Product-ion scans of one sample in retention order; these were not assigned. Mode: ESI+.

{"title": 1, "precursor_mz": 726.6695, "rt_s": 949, "mz": [95.0849,100.0749,109.0997,130.0850,144.1008,145.1036,162.1112,163.1143,184.0720,199.1058,201.1219,203.1375,313.2720,314.2758,440.3835,460.3963,474.4128,475.4164,488.4293,621.5922,724.6507,726.6672], "intensity": [21,33,21,65,285,23,554,48,179,34,51,98,109,21,21,21,106,30,36,22,114,999]}

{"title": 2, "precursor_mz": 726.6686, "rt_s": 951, "mz": [95.0844,100.0747,109.1000,130.0849,144.1006,145.1048,162.1111,163.1142,184.0717,185.0758,199.1067,201.1222,203.1377,313.2722,314.2764,460.3993,474.4138,475.4182,488.4283,708.6582,724.6492,726.6672], "intensity": [19,23,17,39,238,24,451,33,148,16,20,51,72,91,25,21,103,29,34,20,110,999]}

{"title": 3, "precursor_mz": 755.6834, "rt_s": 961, "mz": [86.0961,144.1009,146.9801,162.1112,168.0773,184.0720,236.1477,237.1516,473.4304,484.3990,486.3766,488.3927,502.4080,503.4108,514.4070,516.4251,752.6373,753.6408,755.6821], "intensity": [42,110,132,105,60,566,289,38,38,61,88,94,409,135,37,45,502,351,999]}

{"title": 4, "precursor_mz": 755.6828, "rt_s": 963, "mz": [144.1007,146.9805,162.1112,168.0765,184.0722,236.1478,237.1505,473.4299,474.3775,484.3990,486.3766,487.3818,488.3917,502.4081,503.4128,516.4235,752.6370,753.6400,753.7065,755.6821], "intensity": [91,128,99,56,560,271,34,44,34,74,97,40,137,402,149,44,591,376,63,999]}

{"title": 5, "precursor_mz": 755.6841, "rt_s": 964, "mz": [86.0959,144.1008,146.9802,162.1114,168.0769,184.0717,236.1478,237.1511,473.4279,484.3966,486.3752,487.3780,488.3925,502.4081,503.4122,514.4073,516.4257,752.6368,753.6404,755.6818], "intensity": [39,115,145,117,64,571,292,45,44,76,82,39,115,508,146,37,51,602,415,999]}

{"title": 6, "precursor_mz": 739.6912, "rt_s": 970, "mz": [86.0965,144.1010,146.9805,162.1114,184.0719,185.0747,186.0767,236.1477,313.2720,386.3611,473.4291,474.3758,474.4136,486.4150,488.3953,502.4077,634.6097,736.5742,736.6385,737.5818,737.6718,739.6888], "intensity": [53,145,133,300,995,170,64,110,51,52,66,59,46,51,60,113,56,142,113,58,207,999]}

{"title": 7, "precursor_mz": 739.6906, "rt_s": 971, "mz": [144.1002,146.9806,162.1114,184.0720,185.0752,186.0765,236.1487,472.3967,473.4298,486.4140,488.3950,488.4264,502.4080,634.6123,735.5719,736.5757,736.6414,737.5808,737.6727,739.6890], "intensity": [168,185,322,999,162,82,85,56,58,62,74,61,88,73,54,146,120,49,242,996]}

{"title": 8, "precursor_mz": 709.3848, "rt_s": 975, "mz": [144.1007,162.1111,184.0720,460.3974,474.4128,475.4163,674.8589,675.3618], "intensity": [43,55,60,72,999,97,41,30]}

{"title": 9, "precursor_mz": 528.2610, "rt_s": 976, "mz": [100.0386,112.0382,126.0179,142.0487,154.0486,245.1075,251.1783,287.1547,288.1576,289.1666,370.1547,410.1869,412.2015,440.1953,456.1916,458.2038,473.2180,474.2215,475.2277,476.2292,513.2493,528.2609], "intensity": [238,78,168,522,176,114,121,630,124,182,90,70,145,84,220,122,999,272,435,86,68,459]}

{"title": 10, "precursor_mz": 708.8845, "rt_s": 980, "mz": [137.0588,162.0535,162.1112,184.0716,189.1262,259.1068,313.2722,460.3975,474.4130,475.4166,537.5220,674.8594,675.3606,675.8608,683.8627,684.3659,684.8678,693.3681,699.8806,700.3790,705.5875,706.5388], "intensity": [72,88,55,474,78,72,99,121,999,217,69,177,125,62,186,145,67,47,66,54,55,50]}

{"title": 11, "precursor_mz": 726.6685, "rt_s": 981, "mz": [95.0848,100.0750,130.0856,144.1007,145.1052,162.1111,163.1144,184.0718,199.1073,201.1218,203.1375,313.2717,314.2753,426.3688,460.3980,474.4133,475.4159,488.4297,621.5895,708.6573,724.6487,726.6660], "intensity": [20,33,46,241,21,493,37,105,27,55,93,68,21,17,19,189,54,60,22,17,88,999]}

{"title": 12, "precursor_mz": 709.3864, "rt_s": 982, "mz": [130.0848,137.0584,144.1004,162.0533,162.1109,184.0719,189.1260,259.1050,460.3980,474.4127,475.4165,476.4182,537.5215,674.8595,675.3604,675.8619,683.8649,684.3663,684.8676,690.8708,692.8719,699.8781], "intensity": [36,40,41,61,52,147,44,26,93,999,90,26,34,105,54,27,105,78,39,25,28,39]}

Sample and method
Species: Corallistidae (sponge)
Sample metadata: method: C18 reversed phase, positive ESI, Bruker ImpactII Qq-TOF; extract: dichloromethane-methanol (1:1); material: frozen sponge tissue; setting: Solomon Islands
Dataset: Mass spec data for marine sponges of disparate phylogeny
